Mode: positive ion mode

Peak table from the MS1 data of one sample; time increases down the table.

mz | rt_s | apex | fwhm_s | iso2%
367.190 | 872 | 2.1e1 | 4 | -
244.889 | 873 | 1.4e1 | 4 | -
480.447 | 873 | 1.3e1 | 5 | -
114.018 | 873 | 1.1e1 | 6 | -
445.317 | 873 | 1.0e1 | 5 | -
483.390 | 873 | 6.1e0 | 5 | -
100.011 | 873 | 1.8e1 | 11 | -
338.337 | 873 | 1.4e1 | 9 | -
531.480 | 873 | 6.1e0 | 4 | -
241.889 | 874 | 2.3e1 | 10 | -
138.972 | 874 | 1.4e1 | 4 | -
112.084 | 874 | 8.1e0 | 7 | -
186.983 | 874 | 3.2e1 | 7 | -
448.256 | 874 | 2.1e1 | 4 | -
158.954 | 874 | 1.0e1 | 4 | -
497.471 | 874 | 7.1e0 | 5 | -
140.996 | 875 | 5.3e1 | 9 | -
465.254 | 875 | 4.1e1 | 10 | -
256.922 | 875 | 1.1e1 | 8 | -
538.539 | 875 | 1.0e1 | 8 | -
512.514 | 875 | 8.1e0 | 3 | -
539.186 | 876 | 2.3e1 | 5 | -
576.544 | 876 | 1.4e1 | 5 | -
100.009 | 876 | 1.6e1 | 4 | -
532.480 | 876 | 8.1e0 | 6 | -
649.620 | 876 | 8.1e0 | 4 | -
502.428 | 876 | 5.8e0 | 6 | -
504.466 | 877 | 1.1e1 | 5 | -
622.616 | 877 | 1.1e1 | 4 | -
582.598 | 877 | 1.0e1 | 4 | -
337.281 | 877 | 8.1e0 | 5 | -
483.271 | 877 | 6.1e0 | 4 | -
165.994 | 877 | 1.8e1 | 7 | -
648.626 | 877 | 1.2e1 | 5 | -
146.981 | 877 | 1.1e1 | 3 | -
115.968 | 878 | 3.0e1 | 14 | -
110.019 | 878 | 1.4e1 | 5 | -
610.579 | 878 | 1.0e1 | 5 | -
111.976 | 878 | 8.1e0 | 4 | -
595.574 | 878 | 6.1e0 | 6 | -
581.592 | 878 | 5.2e0 | 3 | -
313.277 | 878 | 1.5e1 | 5 | -
113.522 | 878 | 7.1e0 | 8 | -
245.885 | 879 | 3.2e1 | 5 | -
540.529 | 879 | 1.5e1 | 3 | -
483.271 | 879 | 6.1e0 | 4 | -
256.267 | 879 | 5.3e1 | 4 | -
284.919 | 879 | 2.5e1 | 5 | -
137.969 | 880 | 8.6e0 | 4 | -
167.988 | 880 | 7.1e0 | 4 | -
628.537 | 880 | 8.4e0 | 4 | -
594.592 | 881 | 1.9e1 | 3 | -
662.647 | 881 | 1.3e1 | 5 | -
640.642 | 881 | 6.1e0 | 5 | -
564.552 | 881 | 1.6e1 | 2 | -
613.211 | 881 | 7.1e0 | 6 | -
481.436 | 881 | 6.1e0 | 5 | -
510.490 | 882 | 1.8e1 | 9 | -
117.958 | 882 | 1.1e1 | 4 | -
660.638 | 882 | 1.0e1 | 5 | -
556.465 | 882 | 7.7e0 | 5 | -
391.282 | 882 | 6.1e0 | 3 | -
483.479 | 882 | 5.3e0 | 6 | -
115.965 | 882 | 2.9e1 | 7 | -
582.590 | 882 | 2.2e1 | 5 | -
624.627 | 882 | 1.5e1 | 5 | -
702.663 | 882 | 1.2e1 | 3 | -
161.968 | 882 | 6.1e0 | 6 | -
141.985 | 883 | 5.3e1 | 5 | -
100.958 | 883 | 1.1e1 | 4 | -
606.596 | 883 | 1.7e1 | 3 | -
110.021 | 883 | 1.3e1 | 3 | -
608.593 | 884 | 1.3e1 | 3 | -
525.537 | 884 | 7.2e0 | 5 | -
314.273 | 884 | 7.1e0 | 5 | -
102.131 | 885 | 1.0e1 | 8 | -
142.989 | 886 | 2.5e1 | 5 | -
270.098 | 886 | 2.4e1 | 11 | -
632.615 | 886 | 1.5e1 | 9 | -
588.557 | 886 | 1.4e1 | 6 | -
578.551 | 886 | 1.2e1 | 5 | -
449.273 | 886 | 1.1e1 | 5 | -
113.962 | 886 | 7.6e0 | 7 | -
140.997 | 886 | 5.1e1 | 4 | -
539.189 | 886 | 4.3e1 | 15 | -
182.961 | 886 | 3.2e1 | 4 | -
608.612 | 886 | 1.5e1 | 3 | -
567.541 | 886 | 1.0e1 | 4 | -
578.564 | 887 | 2.3e1 | 10 | -
241.885 | 887 | 1.8e1 | 8 | -
596.609 | 887 | 1.5e1 | 11 | -
114.017 | 887 | 1.1e1 | 5 | -
311.258 | 888 | 3.1e1 | 3 | -
448.259 | 888 | 2.6e1 | 7 | -
142.995 | 888 | 2.4e1 | 8 | -
620.612 | 888 | 1.9e1 | 5 | -
144.985 | 888 | 1.9e1 | 5 | -
101.007 | 888 | 1.4e1 | 2 | -
543.213 | 888 | 1.1e1 | 3 | -
468.462 | 888 | 2.3e1 | 3 | -
538.526 | 888 | 1.8e1 | 5 | -
550.530 | 889 | 2.1e1 | 3 | -
518.477 | 889 | 1.6e1 | 4 | -
604.581 | 889 | 1.4e1 | 3 | -
526.531 | 889 | 1.3e1 | 4 | -
628.561 | 889 | 1.2e1 | 5 | -
101.010 | 889 | 8.1e0 | 5 | -
508.273 | 889 | 7.0e0 | 4 | -
223.992 | 889 | 2.7e1 | 5 | -
536.508 | 889 | 2.1e1 | 5 | -
590.548 | 889 | 2.0e1 | 3 | -
602.544 | 890 | 1.0e1 | 6 | -
186.983 | 891 | 3.9e1 | 4 | -
506.255 | 891 | 1.3e1 | 9 | -
584.462 | 891 | 1.0e1 | 6 | -
702.676 | 891 | 5.1e0 | 4 | -
245.879 | 891 | 3.5e1 | 5 | -
534.497 | 891 | 2.2e1 | 2 | -
215.886 | 891 | 6.1e0 | 5 | -
145.957 | 892 | 3.5e1 | 18 | -
636.645 | 892 | 1.9e1 | 5 | -
648.626 | 892 | 1.6e1 | 4 | -
408.365 | 892 | 1.3e1 | 6 | -
478.445 | 892 | 8.1e0 | 4 | -
161.973 | 892 | 7.1e0 | 5 | -
311.259 | 892 | 3.0e1 | 3 | -
165.994 | 892 | 2.3e1 | 4 | -
271.097 | 892 | 1.2e1 | 3 | -
521.485 | 892 | 8.1e0 | 5 | -
284.908 | 893 | 3.0e1 | 3 | -
241.882 | 893 | 2.2e1 | 6 | -
518.464 | 893 | 1.7e1 | 6 | -
649.650 | 893 | 1.2e1 | 4 | -
586.520 | 893 | 8.1e0 | 4 | -
687.127 | 893 | 6.1e0 | 4 | -
664.645 | 893 | 1.7e1 | 7 | -
422.367 | 893 | 1.0e1 | 4 | -
125.968 | 893 | 6.1e0 | 3 | -
313.273 | 894 | 5.4e1 | 7 | -
510.488 | 894 | 3.1e1 | 7 | -
482.464 | 894 | 1.8e1 | 3 | -
144.982 | 895 | 3.0e1 | 6 | -
662.644 | 895 | 2.0e1 | 3 | -
610.619 | 895 | 1.6e1 | 4 | -
302.976 | 895 | 1.4e1 | 3 | -
672.643 | 895 | 1.4e1 | 3 | -
485.300 | 895 | 1.3e1 | 9 | -
438.384 | 895 | 1.1e1 | 5 | -
247.871 | 895 | 8.0e0 | 4 | -
282.281 | 896 | 4.4e1 | 4 | -
186.981 | 896 | 4.4e1 | 5 | -
505.256 | 896 | 3.8e1 | 10 | -
566.545 | 896 | 2.3e1 | 5 | -
518.453 | 896 | 1.5e1 | 5 | -
154.976 | 896 | 9.8e0 | 4 | -
408.354 | 896 | 8.1e0 | 5 | -
284.914 | 896 | 3.5e1 | 4 | -
508.489 | 896 | 2.5e1 | 11 | -
634.612 | 896 | 2.4e1 | 4 | -
526.525 | 896 | 2.3e1 | 6 | -
534.501 | 896 | 2.1e1 | 4 | -
541.557 | 896 | 1.1e1 | 5 | -
142.993 | 897 | 3.3e1 | 3 | -
494.467 | 897 | 2.0e1 | 3 | -
563.527 | 897 | 1.9e1 | 6 | -
338.338 | 897 | 1.3e1 | 4 | -
617.570 | 897 | 1.3e1 | 4 | -
523.501 | 897 | 1.2e1 | 7 | -
399.314 | 897 | 6.1e0 | 4 | -
163.991 | 897 | 5.5e0 | 5 | -
541.193 | 897 | 3.3e1 | 3 | -
638.649 | 897 | 1.9e1 | 7 | -
520.470 | 897 | 1.9e1 | 3 | -
138.979 | 897 | 1.8e1 | 5 | -
645.612 | 897 | 1.2e1 | 3 | -
677.702 | 897 | 7.1e0 | 5 | -
496.487 | 898 | 2.9e1 | 6 | -
482.482 | 898 | 1.8e1 | 5 | -
478.434 | 898 | 1.5e1 | 4 | -
674.646 | 898 | 1.5e1 | 6 | -
622.611 | 898 | 2.6e1 | 5 | -
576.556 | 898 | 2.3e1 | 4 | -
592.579 | 898 | 2.2e1 | 7 | -
560.513 | 898 | 1.8e1 | 3 | -
156.993 | 898 | 1.7e1 | 4 | -
158.967 | 898 | 1.6e1 | 5 | -
313.909 | 899 | 1.2e1 | 10 | -
144.985 | 899 | 3.0e1 | 4 | -
606.593 | 899 | 2.9e1 | 12 | -
110.020 | 899 | 2.0e1 | 5 | -
588.557 | 900 | 1.8e1 | 5 | -
182.189 | 900 | 1.7e1 | 15 | -
539.182 | 900 | 2.5e1 | 4 | -
574.531 | 900 | 2.0e1 | 5 | -
536.519 | 901 | 3.1e1 | 9 | -
492.447 | 901 | 1.8e1 | 3 | -
167.989 | 901 | 1.3e1 | 5 | -
601.538 | 901 | 9.1e0 | 5 | -
113.519 | 901 | 1.3e1 | 8 | -
684.624 | 901 | 1.1e1 | 3 | -
578.553 | 902 | 2.9e1 | 4 | -
480.433 | 902 | 2.3e1 | 4 | -
604.564 | 902 | 1.9e1 | 4 | -
498.495 | 902 | 1.3e1 | 8 | -
401.280 | 902 | 1.2e1 | 5 | -
547.505 | 902 | 1.0e1 | 5 | -
146.981 | 902 | 2.7e1 | 6 | -
480.449 | 902 | 2.2e1 | 8 | -
482.474 | 902 | 2.1e1 | 4 | -
494.815 | 902 | 1.9e1 | 4 | -
630.594 | 902 | 1.9e1 | 8 | -
354.339 | 902 | 1.8e1 | 5 | -
102.509 | 902 | 1.2e1 | 4 | -
245.882 | 903 | 5.3e1 | 3 | -
576.551 | 903 | 2.2e1 | 2 | -
336.321 | 903 | 2.1e1 | 9 | -
158.967 | 903 | 1.5e1 | 4 | -
521.477 | 903 | 1.5e1 | 2 | -
594.585 | 903 | 3.4e1 | 4 | -
510.490 | 903 | 2.9e1 | 6 | -
620.610 | 903 | 2.7e1 | 15 | -
337.165 | 903 | 2.1e1 | 4 | -
507.479 | 903 | 1.1e1 | 10 | -
636.641 | 904 | 2.2e1 | 5 | -
314.278 | 904 | 2.0e1 | 12 | -
485.281 | 904 | 1.6e1 | 3 | -
124.965 | 904 | 1.6e1 | 18 | -
256.909 | 904 | 2.7e1 | 7 | -
646.637 | 904 | 2.2e1 | 6 | -
338.340 | 904 | 1.9e1 | 4 | -
525.510 | 904 | 1.2e1 | 4 | -
443.330 | 904 | 1.2e1 | 5 | -
142.989 | 905 | 4.2e1 | 5 | -
550.528 | 905 | 2.7e1 | 3 | -
117.960 | 905 | 2.2e1 | 3 | -
619.585 | 905 | 1.9e1 | 8 | -
680.708 | 905 | 1.3e1 | 5 | -
103.955 | 905 | 1.0e1 | 2 | -
291.615 | 905 | 6.1e0 | 3 | -
182.964 | 905 | 5.3e1 | 15 | -
650.648 | 905 | 2.4e1 | 8 | -
618.584 | 905 | 2.2e1 | 6 | -
581.572 | 905 | 2.0e1 | 6 | -
666.683 | 905 | 1.8e1 | 5 | -
563.547 | 905 | 1.5e1 | 5 | -
451.789 | 905 | 1.0e1 | 4 | -
223.989 | 906 | 3.9e1 | 11 | -
453.785 | 906 | 3.7e1 | 10 | -
546.493 | 906 | 2.6e1 | 8 | -
313.911 | 906 | 2.1e1 | 6 | -
582.594 | 906 | 2.8e1 | 7 | -
505.260 | 906 | 1.5e1 | 6 | -
544.487 | 906 | 1.3e1 | 9 | -
247.882 | 906 | 1.2e1 | 2 | -
110.938 | 906 | 8.1e0 | 5 | -
138.978 | 907 | 3.5e1 | 5 | -
111.280 | 907 | 1.1e1 | 15 | -
158.958 | 907 | 1.1e1 | 4 | -
554.566 | 907 | 3.2e1 | 5 | -
593.572 | 907 | 1.9e1 | 6 | -
103.959 | 907 | 1.5e1 | 4 | -
927.240 | 907 | 1.2e1 | 4 | -
641.142 | 907 | 1.1e1 | 4 | -
163.989 | 907 | 9.1e0 | 7 | -
536.507 | 908 | 3.2e1 | 3 | -
636.655 | 908 | 2.1e1 | 3 | -
547.499 | 908 | 1.7e1 | 5 | -
565.538 | 908 | 1.6e1 | 10 | -
201.977 | 908 | 1.5e1 | 4 | -
553.543 | 908 | 1.2e1 | 4 | -
101.510 | 908 | 4.4e1 | 14 | -
100.960 | 908 | 2.9e1 | 17 | -
665.685 | 908 | 2.1e1 | 4 | -
651.647 | 908 | 1.5e1 | 4 | -
687.664 | 908 | 1.5e1 | 5 | -
401.284 | 908 | 1.2e1 | 5 | -
698.641 | 908 | 1.1e1 | 6 | -
142.992 | 909 | 4.5e1 | 21 | -
676.666 | 909 | 1.5e1 | 9 | -
183.965 | 909 | 1.5e1 | 4 | -
113.960 | 909 | 1.4e1 | 3 | -
182.969 | 909 | 5.5e1 | 4 | -
608.609 | 910 | 3.5e1 | 9 | -
618.602 | 910 | 2.9e1 | 3 | -
551.515 | 910 | 2.0e1 | 5 | -
498.499 | 910 | 1.8e1 | 4 | -
521.470 | 910 | 1.5e1 | 5 | -
102.126 | 910 | 1.3e1 | 10 | -
111.977 | 910 | 1.2e1 | 6 | -
131.532 | 910 | 1.2e1 | 4 | -
136.021 | 910 | 8.7e0 | 4 | -
541.212 | 910 | 3.9e1 | 3 | -
245.878 | 910 | 3.6e1 | 4 | -
634.606 | 910 | 2.7e1 | 4 | -
110.018 | 910 | 2.5e1 | 19 | -
647.616 | 910 | 1.5e1 | 5 | -
101.968 | 910 | 1.4e1 | 9 | -
207.017 | 910 | 1.3e1 | 5 | -
557.481 | 910 | 1.3e1 | 4 | -
165.992 | 911 | 4.5e1 | 19 | -
560.512 | 911 | 2.8e1 | 6 | -
650.657 | 911 | 2.7e1 | 4 | -
678.678 | 911 | 1.9e1 | 8 | -
188.981 | 911 | 1.5e1 | 5 | -
443.334 | 911 | 1.2e1 | 3 | -
145.956 | 911 | 5.0e1 | 28 | -
592.566 | 911 | 3.8e1 | 6 | -
622.614 | 911 | 2.7e1 | 7 | -
482.475 | 911 | 2.4e1 | 6 | -
660.645 | 911 | 2.3e1 | 5 | -
617.578 | 911 | 2.0e1 | 3 | -
706.684 | 911 | 1.4e1 | 3 | -
102.096 | 911 | 7.1e0 | 7 | -
590.565 | 912 | 3.3e1 | 16 | -
114.016 | 912 | 3.1e1 | 21 | -
646.613 | 912 | 3.1e1 | 13 | -
564.544 | 912 | 2.9e1 | 8 | -
648.636 | 912 | 2.1e1 | 5 | -
674.652 | 912 | 1.9e1 | 11 | -
535.513 | 912 | 1.5e1 | 5 | -
537.517 | 912 | 2.3e1 | 10 | -
601.548 | 912 | 1.5e1 | 6 | -
186.984 | 913 | 5.0e1 | 6 | -
588.541 | 913 | 3.0e1 | 5 | -
553.536 | 913 | 1.8e1 | 4 | -
595.586 | 913 | 1.3e1 | 4 | -
156.991 | 913 | 2.2e1 | 6 | -
558.497 | 913 | 1.7e1 | 3 | -
182.194 | 913 | 1.6e1 | 11 | -
529.243 | 913 | 8.2e0 | 5 | -
538.535 | 914 | 3.7e1 | 10 | -
578.558 | 914 | 3.4e1 | 7 | -
138.983 | 914 | 3.2e1 | 11 | -
496.486 | 914 | 2.8e1 | 14 | -
244.885 | 914 | 2.4e1 | 9 | -
401.278 | 914 | 1.4e1 | 3 | -
682.155 | 914 | 1.2e1 | 5 | -
658.642 | 914 | 2.3e1 | 3 | -
103.960 | 914 | 1.9e1 | 4 | -
600.536 | 914 | 1.7e1 | 7 | -
510.488 | 915 | 4.3e1 | 5 | -
550.533 | 915 | 3.3e1 | 5 | -
610.620 | 915 | 3.1e1 | 4 | -
117.964 | 915 | 2.9e1 | 9 | -
535.499 | 915 | 2.2e1 | 9 | -
567.557 | 915 | 2.2e1 | 7 | -
609.612 | 915 | 1.9e1 | 5 | -
520.484 | 915 | 2.6e1 | 6 | -
546.502 | 915 | 2.5e1 | 3 | -
286.909 | 915 | 2.0e1 | 6 | -
482.470 | 915 | 1.9e1 | 4 | -
595.572 | 916 | 1.8e1 | 6 | -
201.981 | 916 | 1.5e1 | 6 | -
445.326 | 916 | 1.3e1 | 6 | -
665.673 | 916 | 9.1e0 | 6 | -
524.519 | 916 | 4.3e1 | 5 | -
101.508 | 916 | 4.2e1 | 13 | -
562.526 | 916 | 3.3e1 | 4 | -
494.810 | 916 | 2.8e1 | 9 | -
715.192 | 916 | 2.0e1 | 10 | -
369.299 | 916 | 1.5e1 | 4 | -
514.524 | 916 | 1.4e1 | 5 | -
631.591 | 916 | 1.2e1 | 4 | -
497.488 | 916 | 1.2e1 | 4 | -
146.980 | 917 | 3.1e1 | 4 | -
553.537 | 917 | 2.7e1 | 5 | -
117.962 | 917 | 2.6e1 | 6 | -
660.624 | 917 | 2.5e1 | 3 | -
494.469 | 917 | 2.2e1 | 4 | -
569.571 | 917 | 1.6e1 | 5 | -
380.326 | 917 | 1.3e1 | 5 | -
452.407 | 917 | 1.2e1 | 6 | -
591.564 | 917 | 2.1e1 | 8 | -
561.522 | 917 | 1.6e1 | 3 | -
185.991 | 917 | 1.5e1 | 8 | -
137.966 | 917 | 1.5e1 | 4 | -
478.415 | 917 | 1.0e1 | 6 | -
613.537 | 917 | 1.0e1 | 4 | -
149.026 | 917 | 9.1e0 | 5 | -
112.119 | 917 | 7.1e0 | 5 | -
245.882 | 918 | 4.9e1 | 19 | -
101.011 | 918 | 4.3e1 | 29 | -
566.556 | 918 | 4.1e1 | 13 | -
632.616 | 918 | 3.4e1 | 5 | -
639.645 | 918 | 1.5e1 | 6 | -
182.189 | 918 | 1.4e1 | 2 | -
136.022 | 918 | 1.3e1 | 5 | -
101.964 | 918 | 1.3e1 | 9 | -
144.987 | 918 | 4.9e1 | 3 | -
534.498 | 918 | 3.5e1 | 10 | -
625.647 | 918 | 1.8e1 | 8 | -
113.964 | 918 | 1.6e1 | 10 | -
424.371 | 918 | 1.0e1 | 5 | -
550.534 | 919 | 5.4e1 | 5 | -
541.204 | 919 | 3.8e1 | 7 | -
634.620 | 919 | 3.4e1 | 10 | -
650.652 | 919 | 2.5e1 | 3 | -
927.243 | 919 | 2.3e1 | 13 | -
642.575 | 919 | 2.1e1 | 5 | -
498.511 | 919 | 1.9e1 | 3 | -
